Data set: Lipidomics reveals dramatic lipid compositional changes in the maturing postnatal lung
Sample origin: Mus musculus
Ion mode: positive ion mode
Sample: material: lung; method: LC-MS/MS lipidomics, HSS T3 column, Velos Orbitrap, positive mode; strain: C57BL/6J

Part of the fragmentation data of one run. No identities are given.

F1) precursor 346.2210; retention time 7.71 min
peak_mz = 113.0550 | relInt = 521
peak_mz = 141.0797 | relInt = 86
peak_mz = 155.0875 | relInt = 109
peak_mz = 165.1409 | relInt = 98
peak_mz = 203.1210 | relInt = 429
peak_mz = 204.1516 | relInt = 279
peak_mz = 229.0404 | relInt = 82
peak_mz = 244.0480 | relInt = 81
peak_mz = 269.1343 | relInt = 220
peak_mz = 272.2304 | relInt = 134
peak_mz = 283.1486 | relInt = 147
peak_mz = 285.3342 | relInt = 188
peak_mz = 286.1546 | relInt = 506
peak_mz = 287.0637 | relInt = 549
peak_mz = 288.0033 | relInt = 192
peak_mz = 291.2924 | relInt = 237
peak_mz = 297.8564 | relInt = 82
peak_mz = 301.2096 | relInt = 1000
peak_mz = 304.2345 | relInt = 173
peak_mz = 311.1147 | relInt = 168
peak_mz = 328.1429 | relInt = 896
peak_mz = 329.0919 | relInt = 600

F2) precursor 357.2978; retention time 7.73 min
peak_mz = 114.9374 | relInt = 396
peak_mz = 132.9894 | relInt = 187
peak_mz = 147.1211 | relInt = 45
peak_mz = 171.0354 | relInt = 125
peak_mz = 175.1047 | relInt = 53
peak_mz = 221.1201 | relInt = 51
peak_mz = 227.1066 | relInt = 116
peak_mz = 245.0890 | relInt = 1000
peak_mz = 249.2055 | relInt = 69
peak_mz = 258.1976 | relInt = 107
peak_mz = 265.2497 | relInt = 50
peak_mz = 268.9320 | relInt = 59
peak_mz = 283.1320 | relInt = 55
peak_mz = 285.0652 | relInt = 45
peak_mz = 288.2984 | relInt = 60
peak_mz = 297.0889 | relInt = 109
peak_mz = 298.1429 | relInt = 78
peak_mz = 312.0932 | relInt = 113
peak_mz = 312.9531 | relInt = 66
peak_mz = 321.2665 | relInt = 46
peak_mz = 339.1651 | relInt = 496
peak_mz = 340.1105 | relInt = 90

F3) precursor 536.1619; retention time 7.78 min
peak_mz = 149.0440 | relInt = 461
peak_mz = 167.0545 | relInt = 175
peak_mz = 184.0722 | relInt = 28
peak_mz = 221.0825 | relInt = 87
peak_mz = 223.0624 | relInt = 74
peak_mz = 225.0413 | relInt = 41
peak_mz = 239.0932 | relInt = 63
peak_mz = 281.0495 | relInt = 477
peak_mz = 299.0600 | relInt = 1000
peak_mz = 326.9627 | relInt = 22
peak_mz = 341.0165 | relInt = 57
peak_mz = 344.9743 | relInt = 225
peak_mz = 359.0262 | relInt = 169
peak_mz = 415.0343 | relInt = 378

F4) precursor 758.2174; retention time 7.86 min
peak_mz = 107.9023 | relInt = 69
peak_mz = 136.9355 | relInt = 67
peak_mz = 149.0442 | relInt = 585
peak_mz = 162.0816 | relInt = 80
peak_mz = 167.0544 | relInt = 202
peak_mz = 219.8176 | relInt = 72
peak_mz = 221.0833 | relInt = 304
peak_mz = 225.0408 | relInt = 267
peak_mz = 239.0939 | relInt = 351
peak_mz = 257.7626 | relInt = 82
peak_mz = 281.0495 | relInt = 511
peak_mz = 299.0601 | relInt = 1000
peak_mz = 341.0145 | relInt = 254
peak_mz = 344.9729 | relInt = 111
peak_mz = 355.0671 | relInt = 401
peak_mz = 359.0259 | relInt = 778
peak_mz = 408.8319 | relInt = 89
peak_mz = 415.0334 | relInt = 515
peak_mz = 429.0852 | relInt = 130
peak_mz = 476.7842 | relInt = 73
peak_mz = 610.3604 | relInt = 71
peak_mz = 652.8768 | relInt = 73

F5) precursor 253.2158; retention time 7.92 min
peak_mz = 95.1317 | relInt = 23
peak_mz = 127.0168 | relInt = 29
peak_mz = 138.1408 | relInt = 299
peak_mz = 139.1269 | relInt = 37
peak_mz = 154.0666 | relInt = 26
peak_mz = 157.1897 | relInt = 22
peak_mz = 165.0916 | relInt = 23
peak_mz = 169.0947 | relInt = 23
peak_mz = 178.1331 | relInt = 139
peak_mz = 183.0861 | relInt = 23
peak_mz = 193.1167 | relInt = 153
peak_mz = 194.1244 | relInt = 32
peak_mz = 195.1054 | relInt = 70
peak_mz = 196.1536 | relInt = 585
peak_mz = 197.1810 | relInt = 84
peak_mz = 207.0873 | relInt = 96
peak_mz = 210.9023 | relInt = 206
peak_mz = 217.2297 | relInt = 82
peak_mz = 221.1648 | relInt = 22
peak_mz = 235.1146 | relInt = 1000
peak_mz = 236.1432 | relInt = 360

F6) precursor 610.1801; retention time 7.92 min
peak_mz = 149.0441 | relInt = 135
peak_mz = 167.0547 | relInt = 57
peak_mz = 221.0829 | relInt = 235
peak_mz = 225.0410 | relInt = 22
peak_mz = 239.0934 | relInt = 179
peak_mz = 281.0500 | relInt = 108
peak_mz = 285.0082 | relInt = 315
peak_mz = 299.0601 | relInt = 231
peak_mz = 344.9748 | relInt = 69
peak_mz = 355.0679 | relInt = 1000
peak_mz = 400.9823 | relInt = 101
peak_mz = 415.0350 | relInt = 110
peak_mz = 418.9924 | relInt = 87

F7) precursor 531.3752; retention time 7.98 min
peak_mz = 327.1972 | relInt = 183
peak_mz = 330.2157 | relInt = 472
peak_mz = 367.1674 | relInt = 283
peak_mz = 374.4368 | relInt = 203
peak_mz = 379.2080 | relInt = 207
peak_mz = 428.3588 | relInt = 224
peak_mz = 435.3246 | relInt = 211
peak_mz = 446.8785 | relInt = 224
peak_mz = 448.9984 | relInt = 683
peak_mz = 455.3075 | relInt = 529
peak_mz = 471.0234 | relInt = 753
peak_mz = 471.9769 | relInt = 480
peak_mz = 473.1665 | relInt = 648
peak_mz = 487.9010 | relInt = 790
peak_mz = 490.6949 | relInt = 420
peak_mz = 498.2812 | relInt = 369
peak_mz = 501.7289 | relInt = 311
peak_mz = 504.7919 | relInt = 375
peak_mz = 511.3067 | relInt = 227
peak_mz = 513.1034 | relInt = 1000
peak_mz = 514.2658 | relInt = 921
peak_mz = 522.1137 | relInt = 223

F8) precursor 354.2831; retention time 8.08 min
peak_mz = 103.0258 | relInt = 1000
peak_mz = 175.0670 | relInt = 620
peak_mz = 309.2701 | relInt = 35
peak_mz = 336.3044 | relInt = 74
peak_mz = 337.2531 | relInt = 348

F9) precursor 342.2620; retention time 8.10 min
peak_mz = 85.0523 | relInt = 154
peak_mz = 181.1490 | relInt = 112
peak_mz = 267.1958 | relInt = 22
peak_mz = 270.1721 | relInt = 35
peak_mz = 282.2590 | relInt = 35
peak_mz = 283.1388 | relInt = 1000
peak_mz = 284.1755 | relInt = 82
peak_mz = 285.1340 | relInt = 20
peak_mz = 285.9019 | relInt = 23
peak_mz = 296.2119 | relInt = 23
peak_mz = 297.2744 | relInt = 164
peak_mz = 300.0821 | relInt = 27
peak_mz = 306.1988 | relInt = 29
peak_mz = 324.1691 | relInt = 168
peak_mz = 325.1493 | relInt = 86

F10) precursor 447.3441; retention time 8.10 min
peak_mz = 344.1867 | relInt = 48
peak_mz = 346.1658 | relInt = 258
peak_mz = 360.1809 | relInt = 38
peak_mz = 374.1973 | relInt = 107
peak_mz = 389.2203 | relInt = 1000
peak_mz = 391.1049 | relInt = 177

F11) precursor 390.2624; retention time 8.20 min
peak_mz = 84.9974 | relInt = 152
peak_mz = 117.0527 | relInt = 65
peak_mz = 131.0353 | relInt = 90
peak_mz = 160.0186 | relInt = 66
peak_mz = 183.0143 | relInt = 72
peak_mz = 187.1089 | relInt = 98
peak_mz = 201.2024 | relInt = 193
peak_mz = 211.1370 | relInt = 74
peak_mz = 229.2311 | relInt = 113
peak_mz = 247.2089 | relInt = 109
peak_mz = 275.1646 | relInt = 82
peak_mz = 316.2180 | relInt = 69
peak_mz = 327.1616 | relInt = 274
peak_mz = 330.2520 | relInt = 105
peak_mz = 331.1919 | relInt = 1000
peak_mz = 332.2408 | relInt = 143
peak_mz = 334.7653 | relInt = 88
peak_mz = 345.1329 | relInt = 962
peak_mz = 345.9529 | relInt = 126
peak_mz = 354.1214 | relInt = 131
peak_mz = 372.2000 | relInt = 412
peak_mz = 373.2369 | relInt = 107

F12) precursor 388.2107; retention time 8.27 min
peak_mz = 128.9528 | relInt = 27
peak_mz = 145.0486 | relInt = 25
peak_mz = 163.0743 | relInt = 54
peak_mz = 175.0143 | relInt = 174
peak_mz = 176.0177 | relInt = 77
peak_mz = 231.0759 | relInt = 46
peak_mz = 232.0803 | relInt = 69
peak_mz = 275.0670 | relInt = 53
peak_mz = 276.0693 | relInt = 73
peak_mz = 331.1289 | relInt = 322
peak_mz = 332.1320 | relInt = 1000
peak_mz = 361.1881 | relInt = 28

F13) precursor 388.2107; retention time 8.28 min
peak_mz = 163.1018 | relInt = 109
peak_mz = 325.1665 | relInt = 67
peak_mz = 330.2702 | relInt = 28
peak_mz = 331.1349 | relInt = 299
peak_mz = 332.1579 | relInt = 1000
peak_mz = 343.1195 | relInt = 293
peak_mz = 343.9140 | relInt = 50
peak_mz = 353.2188 | relInt = 28
peak_mz = 370.2449 | relInt = 56
peak_mz = 371.2091 | relInt = 69

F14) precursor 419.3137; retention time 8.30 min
peak_mz = 71.0180 | relInt = 194
peak_mz = 127.1620 | relInt = 709
peak_mz = 148.9687 | relInt = 158
peak_mz = 263.2205 | relInt = 87
peak_mz = 275.2348 | relInt = 738
peak_mz = 278.1700 | relInt = 92
peak_mz = 293.1457 | relInt = 423
peak_mz = 305.2250 | relInt = 160
peak_mz = 345.0738 | relInt = 94
peak_mz = 356.1737 | relInt = 155
peak_mz = 359.0720 | relInt = 420
peak_mz = 360.8430 | relInt = 82
peak_mz = 363.9149 | relInt = 81
peak_mz = 373.2878 | relInt = 119
peak_mz = 375.0562 | relInt = 476
peak_mz = 377.1087 | relInt = 179
peak_mz = 389.2044 | relInt = 92
peak_mz = 391.7318 | relInt = 94
peak_mz = 401.0500 | relInt = 1000
peak_mz = 402.1453 | relInt = 349
peak_mz = 404.0795 | relInt = 85
peak_mz = 404.6978 | relInt = 88

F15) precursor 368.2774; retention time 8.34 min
peak_mz = 85.0226 | relInt = 472
peak_mz = 109.0995 | relInt = 66
peak_mz = 119.0687 | relInt = 57
peak_mz = 122.9977 | relInt = 168
peak_mz = 133.0373 | relInt = 86
peak_mz = 157.0439 | relInt = 85
peak_mz = 189.0645 | relInt = 1000
peak_mz = 190.1529 | relInt = 149
peak_mz = 203.9471 | relInt = 76
peak_mz = 207.0624 | relInt = 400
peak_mz = 253.2679 | relInt = 57
peak_mz = 305.1456 | relInt = 68
peak_mz = 308.0713 | relInt = 72
peak_mz = 309.1522 | relInt = 528
peak_mz = 310.9553 | relInt = 43
peak_mz = 323.1900 | relInt = 170
peak_mz = 323.8633 | relInt = 49
peak_mz = 327.0291 | relInt = 123
peak_mz = 332.1695 | relInt = 53
peak_mz = 350.1517 | relInt = 461
peak_mz = 351.1312 | relInt = 258
peak_mz = 352.3064 | relInt = 46

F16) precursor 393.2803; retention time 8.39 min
peak_mz = 85.1106 | relInt = 212
peak_mz = 135.1470 | relInt = 139
peak_mz = 151.0222 | relInt = 170
peak_mz = 157.0011 | relInt = 182
peak_mz = 189.2027 | relInt = 272
peak_mz = 190.2320 | relInt = 316
peak_mz = 203.9247 | relInt = 131
peak_mz = 214.1230 | relInt = 314
peak_mz = 232.1347 | relInt = 458
peak_mz = 275.0379 | relInt = 155
peak_mz = 278.2179 | relInt = 188
peak_mz = 280.1215 | relInt = 195
peak_mz = 281.1295 | relInt = 148
peak_mz = 319.1990 | relInt = 209
peak_mz = 330.1090 | relInt = 141
peak_mz = 333.0458 | relInt = 383
peak_mz = 335.0920 | relInt = 181
peak_mz = 348.2458 | relInt = 139
peak_mz = 348.9751 | relInt = 219
peak_mz = 349.9955 | relInt = 288
peak_mz = 375.0951 | relInt = 1000
peak_mz = 375.9479 | relInt = 355

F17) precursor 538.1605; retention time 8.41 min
peak_mz = 149.0438 | relInt = 828
peak_mz = 150.0428 | relInt = 113
peak_mz = 151.0408 | relInt = 197
peak_mz = 167.0543 | relInt = 349
peak_mz = 169.0515 | relInt = 67
peak_mz = 184.0720 | relInt = 404
peak_mz = 221.0821 | relInt = 89
peak_mz = 223.0784 | relInt = 73
peak_mz = 225.0393 | relInt = 57
peak_mz = 281.0493 | relInt = 351
peak_mz = 282.0488 | relInt = 165
peak_mz = 283.0466 | relInt = 509
peak_mz = 299.0595 | relInt = 869
peak_mz = 300.0602 | relInt = 358
peak_mz = 301.0571 | relInt = 1000
peak_mz = 328.9675 | relInt = 68
peak_mz = 343.0100 | relInt = 57
peak_mz = 344.9735 | relInt = 187
peak_mz = 345.9758 | relInt = 123
peak_mz = 346.9712 | relInt = 427
peak_mz = 361.0249 | relInt = 171
peak_mz = 417.0341 | relInt = 244

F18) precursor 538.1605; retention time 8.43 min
peak_mz = 281.0714 | relInt = 103
peak_mz = 282.0796 | relInt = 74
peak_mz = 283.0334 | relInt = 123
peak_mz = 416.8531 | relInt = 28
peak_mz = 426.0552 | relInt = 31
peak_mz = 480.8847 | relInt = 33
peak_mz = 493.1101 | relInt = 21
peak_mz = 493.9589 | relInt = 31
peak_mz = 504.2544 | relInt = 30
peak_mz = 505.0632 | relInt = 396
peak_mz = 519.6931 | relInt = 38
peak_mz = 520.4390 | relInt = 105
peak_mz = 521.1218 | relInt = 1000

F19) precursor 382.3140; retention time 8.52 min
peak_mz = 103.0884 | relInt = 1000
peak_mz = 175.1495 | relInt = 487
peak_mz = 179.0691 | relInt = 48
peak_mz = 220.1628 | relInt = 58
peak_mz = 235.0764 | relInt = 43
peak_mz = 276.2564 | relInt = 60
peak_mz = 291.9540 | relInt = 73
peak_mz = 301.2532 | relInt = 48
peak_mz = 319.2859 | relInt = 71
peak_mz = 322.1200 | relInt = 64
peak_mz = 322.9499 | relInt = 48
peak_mz = 323.9039 | relInt = 44
peak_mz = 336.2003 | relInt = 92
peak_mz = 337.1068 | relInt = 396
peak_mz = 337.9961 | relInt = 131
peak_mz = 338.8998 | relInt = 74
peak_mz = 340.2722 | relInt = 97
peak_mz = 346.2095 | relInt = 57
peak_mz = 364.1895 | relInt = 710
peak_mz = 365.1014 | relInt = 323
peak_mz = 368.2975 | relInt = 55
peak_mz = 374.3055 | relInt = 96

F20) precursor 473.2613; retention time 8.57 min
peak_mz = 177.0554 | relInt = 234
peak_mz = 184.1746 | relInt = 148
peak_mz = 303.2607 | relInt = 294
peak_mz = 319.0916 | relInt = 169
peak_mz = 341.1187 | relInt = 122
peak_mz = 361.0910 | relInt = 281
peak_mz = 383.2947 | relInt = 120
peak_mz = 385.1920 | relInt = 165
peak_mz = 391.2939 | relInt = 279
peak_mz = 393.2074 | relInt = 181
peak_mz = 398.7408 | relInt = 276
peak_mz = 411.3379 | relInt = 205
peak_mz = 413.1548 | relInt = 396
peak_mz = 414.8633 | relInt = 161
peak_mz = 417.3046 | relInt = 159
peak_mz = 428.7514 | relInt = 394
peak_mz = 429.3870 | relInt = 135
peak_mz = 430.2802 | relInt = 127
peak_mz = 433.7961 | relInt = 125
peak_mz = 437.2434 | relInt = 139
peak_mz = 455.0155 | relInt = 1000
peak_mz = 456.1291 | relInt = 491

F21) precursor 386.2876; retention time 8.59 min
peak_mz = 85.0511 | relInt = 45
peak_mz = 113.0126 | relInt = 27
peak_mz = 145.0384 | relInt = 54
peak_mz = 162.0742 | relInt = 27
peak_mz = 165.2046 | relInt = 87
peak_mz = 189.2078 | relInt = 42
peak_mz = 194.0772 | relInt = 25
peak_mz = 295.2079 | relInt = 24
peak_mz = 304.0409 | relInt = 24
peak_mz = 308.8659 | relInt = 49
peak_mz = 311.0527 | relInt = 52
peak_mz = 317.2591 | relInt = 22
peak_mz = 323.2042 | relInt = 89
peak_mz = 327.1570 | relInt = 106
peak_mz = 330.1671 | relInt = 23
peak_mz = 331.1357 | relInt = 1000
peak_mz = 341.1416 | relInt = 98
peak_mz = 341.9784 | relInt = 39
peak_mz = 344.2001 | relInt = 30
peak_mz = 348.0057 | relInt = 22
peak_mz = 368.2652 | relInt = 130
peak_mz = 369.1641 | relInt = 120

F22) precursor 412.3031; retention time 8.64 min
peak_mz = 85.0632 | relInt = 201
peak_mz = 103.0351 | relInt = 158
peak_mz = 121.1406 | relInt = 200
peak_mz = 123.0342 | relInt = 121
peak_mz = 145.0527 | relInt = 354
peak_mz = 149.1404 | relInt = 115
peak_mz = 175.1703 | relInt = 133
peak_mz = 177.1320 | relInt = 133
peak_mz = 191.1360 | relInt = 667
peak_mz = 209.0327 | relInt = 462
peak_mz = 215.1126 | relInt = 360
peak_mz = 233.2400 | relInt = 120
peak_mz = 251.2529 | relInt = 396
peak_mz = 335.1869 | relInt = 294
peak_mz = 349.1063 | relInt = 139
peak_mz = 352.0927 | relInt = 150
peak_mz = 353.1758 | relInt = 1000
peak_mz = 367.3597 | relInt = 293
peak_mz = 368.8283 | relInt = 177
peak_mz = 394.0858 | relInt = 371
peak_mz = 395.2207 | relInt = 375
peak_mz = 403.7897 | relInt = 119

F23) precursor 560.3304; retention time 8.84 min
peak_mz = 156.0662 | relInt = 302
peak_mz = 174.1162 | relInt = 512
peak_mz = 184.2180 | relInt = 67
peak_mz = 417.2394 | relInt = 32
peak_mz = 457.5503 | relInt = 33
peak_mz = 459.1267 | relInt = 32
peak_mz = 466.4519 | relInt = 50
peak_mz = 472.7468 | relInt = 34
peak_mz = 475.3256 | relInt = 49
peak_mz = 479.2440 | relInt = 33
peak_mz = 497.3466 | relInt = 76
peak_mz = 500.2137 | relInt = 108
peak_mz = 501.4272 | relInt = 38
peak_mz = 502.3215 | relInt = 33
peak_mz = 507.4448 | relInt = 50
peak_mz = 515.2366 | relInt = 110
peak_mz = 516.1627 | relInt = 111
peak_mz = 525.3021 | relInt = 63
peak_mz = 537.9999 | relInt = 34
peak_mz = 538.7847 | relInt = 104
peak_mz = 542.2989 | relInt = 1000
peak_mz = 543.2736 | relInt = 274

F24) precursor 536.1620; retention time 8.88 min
peak_mz = 149.0439 | relInt = 387
peak_mz = 167.0544 | relInt = 181
peak_mz = 184.0721 | relInt = 566
peak_mz = 221.0827 | relInt = 87
peak_mz = 223.0623 | relInt = 92
peak_mz = 225.0411 | relInt = 36
peak_mz = 239.0932 | relInt = 69
peak_mz = 281.0493 | relInt = 497
peak_mz = 299.0598 | relInt = 1000
peak_mz = 326.9629 | relInt = 23
peak_mz = 341.0165 | relInt = 54
peak_mz = 344.9742 | relInt = 241
peak_mz = 359.0259 | relInt = 157
peak_mz = 415.0344 | relInt = 364
peak_mz = 503.1059 | relInt = 27

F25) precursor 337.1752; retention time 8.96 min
peak_mz = 95.0808 | relInt = 47
peak_mz = 109.0951 | relInt = 29
peak_mz = 123.0032 | relInt = 69
peak_mz = 149.1333 | relInt = 82
peak_mz = 169.1205 | relInt = 137
peak_mz = 174.9847 | relInt = 40
peak_mz = 179.1600 | relInt = 29
peak_mz = 191.0299 | relInt = 34
peak_mz = 195.0244 | relInt = 62
peak_mz = 207.2402 | relInt = 39
peak_mz = 223.1544 | relInt = 41
peak_mz = 243.0875 | relInt = 70
peak_mz = 245.0034 | relInt = 38
peak_mz = 249.1106 | relInt = 72
peak_mz = 277.0455 | relInt = 244
peak_mz = 278.0520 | relInt = 51
peak_mz = 279.1179 | relInt = 143
peak_mz = 291.8099 | relInt = 65
peak_mz = 295.1642 | relInt = 75
peak_mz = 301.1344 | relInt = 66
peak_mz = 319.0707 | relInt = 1000
peak_mz = 320.0871 | relInt = 125

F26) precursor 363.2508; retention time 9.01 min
peak_mz = 99.0743 | relInt = 310
peak_mz = 149.0410 | relInt = 187
peak_mz = 181.9805 | relInt = 55
peak_mz = 216.0601 | relInt = 55
peak_mz = 247.0855 | relInt = 1000
peak_mz = 257.1360 | relInt = 56
peak_mz = 261.1633 | relInt = 44
peak_mz = 263.2035 | relInt = 44
peak_mz = 265.1203 | relInt = 219
peak_mz = 271.0746 | relInt = 36
peak_mz = 272.2798 | relInt = 40
peak_mz = 300.1534 | relInt = 98
peak_mz = 303.0453 | relInt = 144
peak_mz = 303.9581 | relInt = 41
peak_mz = 306.2697 | relInt = 61
peak_mz = 317.2955 | relInt = 120
peak_mz = 318.1772 | relInt = 166
peak_mz = 319.0537 | relInt = 67
peak_mz = 328.3851 | relInt = 68
peak_mz = 345.0866 | relInt = 539
peak_mz = 346.1552 | relInt = 315
peak_mz = 349.8773 | relInt = 53

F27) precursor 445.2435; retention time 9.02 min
peak_mz = 94.0688 | relInt = 199
peak_mz = 100.8773 | relInt = 203
peak_mz = 149.0441 | relInt = 349
peak_mz = 163.9692 | relInt = 185
peak_mz = 182.7988 | relInt = 188
peak_mz = 271.2046 | relInt = 534
peak_mz = 284.8845 | relInt = 221
peak_mz = 306.8467 | relInt = 184
peak_mz = 321.0207 | relInt = 189
peak_mz = 341.0173 | relInt = 432
peak_mz = 359.0254 | relInt = 1000
peak_mz = 422.7777 | relInt = 199

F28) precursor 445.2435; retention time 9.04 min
peak_mz = 271.1245 | relInt = 75
peak_mz = 341.0050 | relInt = 67
peak_mz = 385.0780 | relInt = 34
peak_mz = 400.7402 | relInt = 54
peak_mz = 427.2588 | relInt = 108
peak_mz = 429.0135 | relInt = 1000
peak_mz = 429.8071 | relInt = 22

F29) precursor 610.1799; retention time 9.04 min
peak_mz = 149.0440 | relInt = 146
peak_mz = 167.0544 | relInt = 69
peak_mz = 221.0828 | relInt = 269
peak_mz = 225.0408 | relInt = 24
peak_mz = 239.0935 | relInt = 166
peak_mz = 268.9759 | relInt = 20
peak_mz = 281.0492 | relInt = 111
peak_mz = 285.0080 | relInt = 331
peak_mz = 299.0600 | relInt = 219
peak_mz = 344.9744 | relInt = 61
peak_mz = 355.0678 | relInt = 1000
peak_mz = 400.9822 | relInt = 91
peak_mz = 415.0339 | relInt = 86
peak_mz = 418.9928 | relInt = 84

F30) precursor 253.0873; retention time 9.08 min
peak_mz = 58.9876 | relInt = 48
peak_mz = 125.1259 | relInt = 44
peak_mz = 138.0146 | relInt = 306
peak_mz = 141.0416 | relInt = 34
peak_mz = 154.0383 | relInt = 65
peak_mz = 155.1219 | relInt = 28
peak_mz = 156.1393 | relInt = 48
peak_mz = 165.0982 | relInt = 25
peak_mz = 178.1878 | relInt = 196
peak_mz = 180.1497 | relInt = 27
peak_mz = 192.9795 | relInt = 30
peak_mz = 194.1130 | relInt = 76
peak_mz = 195.2023 | relInt = 122
peak_mz = 196.0793 | relInt = 596
peak_mz = 197.1744 | relInt = 40
peak_mz = 207.1605 | relInt = 44
peak_mz = 210.2377 | relInt = 39
peak_mz = 211.0520 | relInt = 252
peak_mz = 217.1727 | relInt = 95
peak_mz = 221.0573 | relInt = 28
peak_mz = 235.1030 | relInt = 1000
peak_mz = 236.2269 | relInt = 250
